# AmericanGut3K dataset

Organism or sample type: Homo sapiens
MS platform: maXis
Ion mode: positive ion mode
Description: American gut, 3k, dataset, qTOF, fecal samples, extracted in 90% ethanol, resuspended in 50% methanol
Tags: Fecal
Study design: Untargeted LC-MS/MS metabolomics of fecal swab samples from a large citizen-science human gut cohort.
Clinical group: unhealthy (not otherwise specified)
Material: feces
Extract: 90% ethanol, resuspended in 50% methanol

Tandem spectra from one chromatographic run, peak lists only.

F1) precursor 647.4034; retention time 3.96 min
strong (>30%): 215.1273
medium (5-30%): 647.3998 89.0594 259.1550 629.3721 133.0851 216.1297 611.3604 303.1801
weak (<5%): 347.2054 197.1180 241.1431 177.1089 391.2340 630.3698 435.2523 523.3125 644.0127

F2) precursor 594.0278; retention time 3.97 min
strong (>30%): 133.0858 89.0591 177.1110 343.1664 155.0974 221.1370 124.0824 243.1522 146.0936 87.0450
medium (5-30%): 134.0891 265.1621 199.1246 591.3127 102.0670 117.0905 131.0686 239.1518

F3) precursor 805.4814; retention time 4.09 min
strong (>30%): 215.1258
medium (5-30%): 787.5110 303.1807 259.1527 787.4467 459.2274 131.0699 134.0919 171.1019 788.4636 448.2631 245.2412 365.1143 81.0332 257.0857 561.8405 570.8152 223.1425

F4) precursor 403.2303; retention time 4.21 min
strong (>30%): 403.2289
medium (5-30%): 359.0687 385.1031 291.1690 385.2357 387.2577 227.1063 340.1805 177.9645 336.1166 243.1286 305.1893 390.0185 303.1809 213.0624 312.7002 129.1027 154.9772

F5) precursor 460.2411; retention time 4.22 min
strong (>30%): 185.0952 423.2167 441.2232 267.1368 460.2420 95.0484 145.1022 147.1210 231.1009 281.1165 405.2080 328.1666 345.1648 173.0945 395.2248 353.2038 219.1081 309.1513

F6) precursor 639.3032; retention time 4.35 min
strong (>30%): 639.2999 429.1674
medium (5-30%): 301.1538 133.0871 431.1803 430.1704 516.2263 413.1711 328.1412 329.1436 229.1339 336.8743 517.2358 302.1596 558.9926 636.3702 495.2390 637.2767

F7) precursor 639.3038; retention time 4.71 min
strong (>30%): 639.2988 301.1553 431.1839
medium (5-30%): 636.3955 637.4080 329.1524 302.1497 429.1606 471.2562 183.1355 244.1222 637.2985 256.1261 413.1716 463.1358 219.1423 339.2000 297.2384

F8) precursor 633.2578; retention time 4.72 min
strong (>30%): 633.2560 299.1360
medium (5-30%): 595.4026 427.1473 224.1221 301.1547 225.1848 133.0839 99.0830 351.1598 557.9843 370.1440 410.1410 102.0671 149.0963 272.2117 307.1153 532.1893

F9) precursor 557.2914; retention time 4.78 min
strong (>30%): 557.2928
medium (5-30%): 217.1293 555.2824 555.3683 210.0416 296.2034 554.3361 171.1348 282.2172 263.2004 555.2386 177.0959 89.0635 173.1439 371.2818 165.1304 375.2211 237.1436

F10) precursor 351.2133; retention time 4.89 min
strong (>30%): 351.2114 171.1367
medium (5-30%): 317.1966 333.2122 197.0097 292.9735 192.0344 311.1709 340.0733 349.1800 314.9843
weak (<5%): 122.1093 248.2044 279.0505 260.1324 209.0788 236.9969 237.1377

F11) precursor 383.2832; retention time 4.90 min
strong (>30%): 171.1379
medium (5-30%): 172.1420 365.2520
weak (<5%): 366.2527 133.0845 383.2782

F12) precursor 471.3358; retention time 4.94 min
strong (>30%): 171.1377
medium (5-30%): 453.3061 172.1406
weak (<5%): 471.3340 454.3081 133.0857 89.0587 177.1092 469.2065 455.3119

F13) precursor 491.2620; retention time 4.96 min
strong (>30%): 491.2639 489.2753
medium (5-30%): 103.0509 395.2675 455.3146 488.3191 488.2538 187.0606 169.0984 250.1818 225.1921 246.1278 475.0378 215.1517 241.1813 105.0435 172.1155 233.1897

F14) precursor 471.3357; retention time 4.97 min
strong (>30%): 171.1378
medium (5-30%): 453.3047 172.1419 454.3159
weak (<5%): 471.3372 89.0598 133.0843 455.3084 177.1084 327.2076 469.2037

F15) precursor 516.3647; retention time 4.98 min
strong (>30%): 171.1378
medium (5-30%): 514.3584 497.3321 172.1411 498.3371
weak (<5%): 89.0595 133.0857 177.1112 303.2169 516.3654 499.3412

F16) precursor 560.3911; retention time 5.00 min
strong (>30%): 171.1381 558.3857
medium (5-30%): 541.3596 172.1410 542.3620
weak (<5%): 133.0850 89.0594 177.1116 560.3907 221.1378 303.2159 543.3604 419.2254

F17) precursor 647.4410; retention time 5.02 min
strong (>30%): 171.1377
medium (5-30%): 647.4402 172.1404 629.4103 133.0854 89.0595
weak (<5%): 630.4153 177.1108 215.1635 507.2773 173.1432 221.1349

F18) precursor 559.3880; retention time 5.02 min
strong (>30%): 171.1381
medium (5-30%): 541.3595 559.3879 172.1411 542.3640
weak (<5%): 133.0845 177.1110 89.0591 543.3665 419.2198 557.3567

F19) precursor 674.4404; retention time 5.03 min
strong (>30%): 171.1378
medium (5-30%): 172.1424 133.0849 89.0589 177.1109
weak (<5%): 674.4431 303.2174 221.1376 215.1644 309.1884

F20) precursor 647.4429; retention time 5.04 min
strong (>30%): 171.1378
medium (5-30%): 647.4407 629.4107 172.1412 133.0857 89.0593 630.4134
weak (<5%): 177.1109 507.2767 303.2151 127.1100 259.1893 265.1618

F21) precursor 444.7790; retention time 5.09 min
strong (>30%): 171.1366
medium (5-30%): 89.0606 172.1382 133.0867 427.2836 409.2713 177.1313 131.0716
weak (<5%): 232.1132 188.1045 246.9566 149.0718 297.1377 428.7653 166.0731 209.0003 280.1232 117.0895

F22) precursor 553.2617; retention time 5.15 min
strong (>30%): 553.2678
medium (5-30%): 373.1979 493.2377 233.1510 550.3120 173.1312 131.0823 551.2523 231.1829 495.2275 157.0984 265.1089 311.1650 434.2267 471.3445 133.0988 433.2310 435.1946

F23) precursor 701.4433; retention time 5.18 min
strong (>30%): 389.2682 353.2494
medium (5-30%): 390.2733 371.2557 335.2347 354.2550 407.2791 372.2587 227.1429 163.1069
weak (<5%): 391.2716 699.3224 213.1296 215.1446 191.1450 283.2029 411.2498 406.2943

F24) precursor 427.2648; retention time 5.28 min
strong (>30%): 285.2418
medium (5-30%): 286.2467 408.2515 427.2672 254.2450 365.2087 216.0619
weak (<5%): 409.2536 198.0515 188.1616 142.0236 155.0154 85.1042 425.2092 247.1707 173.0257 405.1626 83.0854

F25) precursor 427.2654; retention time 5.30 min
strong (>30%): 285.2443
medium (5-30%): 286.2428 427.2629 408.2549 365.2131 255.2531 216.0630 254.2488 95.0851 425.1984 147.1192 200.1274 308.2703 369.2357 323.2520
weak (<5%): 151.1038 409.2602 81.0679

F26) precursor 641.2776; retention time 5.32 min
strong (>30%): 639.2963 641.2836 579.2845
medium (5-30%): 199.1468 581.2560 200.1525 580.2872 582.2861 638.3065 521.2521 145.1019 345.2110 401.1950 257.1902 461.2285 403.2471 292.1269 115.0584

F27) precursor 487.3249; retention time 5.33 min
strong (>30%): 487.3242
medium (5-30%): 419.1744 187.1463 231.1641 247.1709 421.1364 161.1301 444.1475 485.2768 437.1832 151.1135 307.1878 131.0825 329.1906 185.1670 165.1310 459.7793 175.1076

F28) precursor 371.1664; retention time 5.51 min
strong (>30%): 297.9758 102.0546 369.1771 368.2560 100.0736 243.0723 249.1876 123.1139 151.1139 267.2064 328.2082 313.2194 109.0985 183.1200 327.1986 121.1031 222.1975 290.1477

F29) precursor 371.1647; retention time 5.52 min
strong (>30%): 371.1612
medium (5-30%): 369.2290 347.1992 345.2038 113.1316 237.1198 339.1730 184.1031 271.8137 312.3012 212.2352 251.1770 311.2920 121.0944 214.8417 169.1651
weak (<5%): 312.1902 153.0879

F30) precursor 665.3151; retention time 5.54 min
strong (>30%): 665.3211
medium (5-30%): 147.1184 283.2028 607.3055 525.3095 623.0401 487.2619 350.1909 335.1636 149.0977 339.2959 605.2850 133.1011 545.2753 547.2966 595.8421 606.3033 662.3540

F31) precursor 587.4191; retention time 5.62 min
strong (>30%): 199.1692
medium (5-30%): 569.3896 587.4193 200.1725
weak (<5%): 570.3917 89.0596 133.0862 177.1113 201.1740 331.2494 221.1381 419.2249

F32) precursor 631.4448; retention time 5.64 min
strong (>30%): 199.1693
medium (5-30%): 631.4459 200.1732 613.4163 133.0851
weak (<5%): 614.4186 89.0591 177.1118 463.2488 201.1752 243.1943

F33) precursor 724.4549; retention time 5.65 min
strong (>30%): 724.4529
weak (<5%): 551.3076 199.1690 201.1728

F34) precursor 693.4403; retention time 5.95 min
strong (>30%): 693.4384
medium (5-30%): 690.4465 455.2596 577.3024 690.3994 633.3396 637.3361 575.3096 214.1927 396.2617 315.2320 636.3351 133.0845 635.3495 232.1334 199.1494 517.2705 186.1562

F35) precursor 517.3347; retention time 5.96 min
strong (>30%): 517.3345
medium (5-30%): 441.2775 515.3396 443.2675 261.2205 241.2111 321.2395 514.3075 165.0882 442.2912 514.3444 441.3138 84.0884 412.0671 149.1359
weak (<5%): 184.1792 383.2515 188.1508

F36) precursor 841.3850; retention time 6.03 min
strong (>30%): 841.3906 839.4041
medium (5-30%): 781.3708 502.2960 779.3884 131.0864 837.4299 479.2685 782.3706 721.3412 599.3091 339.2331 189.1645 838.4144 838.3962 198.1371 280.2119 838.6646

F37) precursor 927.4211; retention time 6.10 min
strong (>30%): 927.4226
medium (5-30%): 925.4450 867.4059 925.5647 868.4047 365.2447 924.4700 808.4010 155.0888 223.1480 687.3546 745.3890 747.3195 567.2842 141.0678 525.2950 185.1328 183.1142

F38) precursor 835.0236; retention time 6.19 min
strong (>30%): 227.2011 835.0254 89.0590 133.0845 833.0496 832.5504
medium (5-30%): 177.1125 247.2056 291.2278 228.2027 221.1380 121.0634 166.0917 117.0907 87.0428 451.2269 265.1649 824.5280

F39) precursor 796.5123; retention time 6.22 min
strong (>30%): 796.5125
weak (<5%): 793.4765 793.9776 595.3312 794.4819 227.2012 792.5622 133.0859 228.2049

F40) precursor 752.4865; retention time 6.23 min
strong (>30%): 752.4869
weak (<5%): 749.9533 749.4522 551.3062 227.1996 133.0855 228.2042 750.4518

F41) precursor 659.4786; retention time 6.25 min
strong (>30%): 227.2009
medium (5-30%): 659.4782 228.2042 641.4476 133.0858 89.0593
weak (<5%): 642.4516 177.1128 463.2523 229.2075 221.1390

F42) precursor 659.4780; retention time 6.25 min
strong (>30%): 227.2006
medium (5-30%): 659.4777 641.4470 228.2038 133.0860 642.4528
weak (<5%): 89.0594 177.1118 463.2525 229.2064 221.1392 597.4185 359.2822 643.4558

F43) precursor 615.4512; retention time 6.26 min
strong (>30%): 227.2009
medium (5-30%): 615.4509 228.2039 597.4216 598.4236 89.0596
weak (<5%): 133.0857 177.1119 419.2258 229.2070 221.1392

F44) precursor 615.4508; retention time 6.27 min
strong (>30%): 227.2005
medium (5-30%): 615.4512 597.4208 228.2042 598.4242 133.0857
weak (<5%): 89.0594 177.1118 553.3932 599.4295 229.2068 221.1382 359.2804 419.2237

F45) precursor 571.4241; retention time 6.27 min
strong (>30%): 227.2007
medium (5-30%): 228.2038 553.3956 571.4247
weak (<5%): 133.0859 554.3996 89.0590 177.1118 229.2068 359.2803 555.4001

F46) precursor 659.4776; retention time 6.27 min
strong (>30%): 227.2009
medium (5-30%): 659.4782 228.2038 641.4473 133.0857
weak (<5%): 89.0596 642.4525 597.4233 463.2487 177.1135 229.2080 271.2280 643.4595

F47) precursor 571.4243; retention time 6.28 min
strong (>30%): 227.2007
medium (5-30%): 553.3950 228.2040 571.4239
weak (<5%): 554.3977 133.0856 89.0594 177.1116 229.2066 375.2009 555.4012

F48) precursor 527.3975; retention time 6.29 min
strong (>30%): 227.2005
medium (5-30%): 509.3690 228.2041 527.3982
weak (<5%): 510.3720 133.0851 89.0595 177.1119 229.2052 511.3730

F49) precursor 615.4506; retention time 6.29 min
strong (>30%): 227.2007
medium (5-30%): 228.2041 615.4501 597.4205
weak (<5%): 133.0853 89.0596 598.4246 177.1130 553.3953 229.2066 419.2243

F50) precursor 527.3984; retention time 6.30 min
strong (>30%): 227.2003
medium (5-30%): 509.3689 228.2036 527.3967
weak (<5%): 510.3719 133.0860 89.0596 177.1113 229.2071

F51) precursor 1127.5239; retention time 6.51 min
strong (>30%): 1127.5283
medium (5-30%): 1125.5348 947.4490 948.4848 1068.5033 1067.5212 1007.4772 1123.5413 207.1363 825.4357 945.4915 1069.5310 887.4454 167.0888 239.1876 768.4132 1008.4988 195.1196

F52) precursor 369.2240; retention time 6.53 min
strong (>30%): 369.2243
medium (5-30%): 367.3411 121.0621 227.1285 341.1622 341.2029 241.0886 367.2560
weak (<5%): 161.1293 93.0684 350.3116 207.1464 232.2086 255.1278 367.2134 165.1223 241.0473

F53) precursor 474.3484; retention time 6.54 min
strong (>30%): 117.0929 251.0452 419.2389 307.1113 146.1140 175.1321
medium (5-30%): 103.0344 233.1745 363.1699 137.1112 133.0859 233.1591 291.2196 364.1740 474.3448 135.1150 308.1064 199.0335

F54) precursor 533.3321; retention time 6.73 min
strong (>30%): 533.3288 255.2319 531.3901
medium (5-30%): 256.2371 89.0579 177.1142 325.2774 530.8493 188.0997
weak (<5%): 522.8392 133.0875 265.1626 155.0936 227.2032 89.9067 530.3508 253.2187 473.3204

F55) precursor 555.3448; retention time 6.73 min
strong (>30%): 555.3439 255.2306
medium (5-30%): 227.2009 256.2368 553.3538 133.0853 553.3017 210.1161 117.0531 177.1103 552.3100 369.3338
weak (<5%): 124.0775 232.1259 81.0682 254.1393 199.1680 271.1923

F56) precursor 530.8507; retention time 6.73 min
strong (>30%): 255.2320
medium (5-30%): 256.2365 177.1144 530.8560 133.0841 85.1028 115.0730 221.1403 89.0599 529.3292 522.3401
weak (<5%): 188.1056 445.9573 166.0904 117.0912 113.1352 155.0974 338.1523

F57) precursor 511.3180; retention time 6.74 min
strong (>30%): 511.3183 255.2332
medium (5-30%): 133.0851 256.2333 89.0596 221.1394 131.0673
weak (<5%): 509.3384 211.2060 177.1118 117.0892 175.1282 199.1253 508.8206 227.1970 265.1699 232.1288 500.8396

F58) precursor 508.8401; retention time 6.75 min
strong (>30%): 255.2331
medium (5-30%): 256.2330 89.0582 133.0842 507.3012 508.8376
weak (<5%): 500.3232 188.1035 257.2377 227.2066 377.2072 210.1197 327.2033 447.2679 506.3292 177.1069 419.3375 95.0820

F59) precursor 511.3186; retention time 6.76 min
strong (>30%): 511.3180 255.2310
medium (5-30%): 256.2365 89.0593
weak (<5%): 177.1124 133.0847 500.3311 117.0918 500.8235 509.3011 227.1960 81.0296 210.1160 142.0250 509.3418 508.8299 188.1036 254.1428

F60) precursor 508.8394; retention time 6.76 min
strong (>30%): 255.2308
medium (5-30%): 256.2346 507.2913 89.0607 177.1160 227.2014 133.0856 500.3317 500.8268 498.3562 508.8462 257.2383 144.0762
weak (<5%): 188.1057 293.2083 149.1328 87.0450 395.7316

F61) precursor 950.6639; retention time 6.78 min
strong (>30%): 255.2323 950.6686
medium (5-30%): 256.2363 133.0885 89.0587
weak (<5%): 177.1133 947.6254 947.5672 935.6419 257.2403 723.4829 221.1394 175.0974 253.2141 131.0750 87.0475 727.4114 789.2586

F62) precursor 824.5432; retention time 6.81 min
strong (>30%): 824.5436
weak (<5%): 820.5903 595.3293 255.2330 256.2349

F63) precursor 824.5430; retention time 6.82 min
strong (>30%): 824.5435
weak (<5%): 820.5929 595.3314 255.2313 256.2349

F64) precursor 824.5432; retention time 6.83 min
strong (>30%): 824.5444
weak (<5%): 256.2363 255.2331 595.3340 820.5955 821.5880 257.2394

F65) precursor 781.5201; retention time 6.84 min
strong (>30%): 779.5137
medium (5-30%): 781.5211

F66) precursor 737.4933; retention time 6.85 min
strong (>30%): 735.4874
medium (5-30%): 737.4932

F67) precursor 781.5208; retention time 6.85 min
strong (>30%): 779.5134
medium (5-30%): 781.5202

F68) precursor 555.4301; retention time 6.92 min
strong (>30%): 255.2321
medium (5-30%): 537.4004 256.2354 555.4291 538.4044
weak (<5%): 133.0853 89.0593 257.2400 177.1116 539.4073

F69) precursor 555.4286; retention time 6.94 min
strong (>30%): 255.2315
medium (5-30%): 256.2354 537.3982 555.4286
weak (<5%): 538.4055 133.0854 89.0598 257.2383 331.1720 177.1115

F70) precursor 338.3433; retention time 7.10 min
strong (>30%): 135.1158 181.2011 336.2983 200.2095 114.0961 319.3049 127.1114 85.0638 211.0355 163.1477 282.2787 321.3206 97.1035 306.6886 81.0709 170.1608 280.8897 303.3023

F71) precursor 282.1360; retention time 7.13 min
strong (>30%): 252.1270 282.1364 241.1222 264.1278
medium (5-30%): 222.1176 242.1307 243.1253 253.1324 229.1235 223.1220 208.0997 250.1261
weak (<5%): 265.1304 241.2191 182.0876 208.2490 215.1085 188.0890

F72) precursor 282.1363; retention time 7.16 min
strong (>30%): 252.1236 222.1183
medium (5-30%): 231.1223 282.1387 264.1251 187.0881 207.0859 253.1341 193.0779 242.2719 223.1172 259.1291 228.0992 234.1128 241.1237 271.1212 186.0767 208.0953

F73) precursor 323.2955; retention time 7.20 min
strong (>30%): 323.2969
medium (5-30%): 148.1209 85.0986 81.0319 105.0749 109.1005 123.1145 111.1150 247.2184 305.0519 83.0525 161.1334 133.0972 164.0498 305.2804 265.2558 310.1350 163.1431

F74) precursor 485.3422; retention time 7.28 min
strong (>30%): 485.3489
medium (5-30%): 483.3132 483.3725 115.0795 419.8485 208.1027 165.0536 80.0535 155.1026 164.0931 153.0376 365.1996 133.0979 131.0730 213.1140 194.9383 134.0831 248.2433
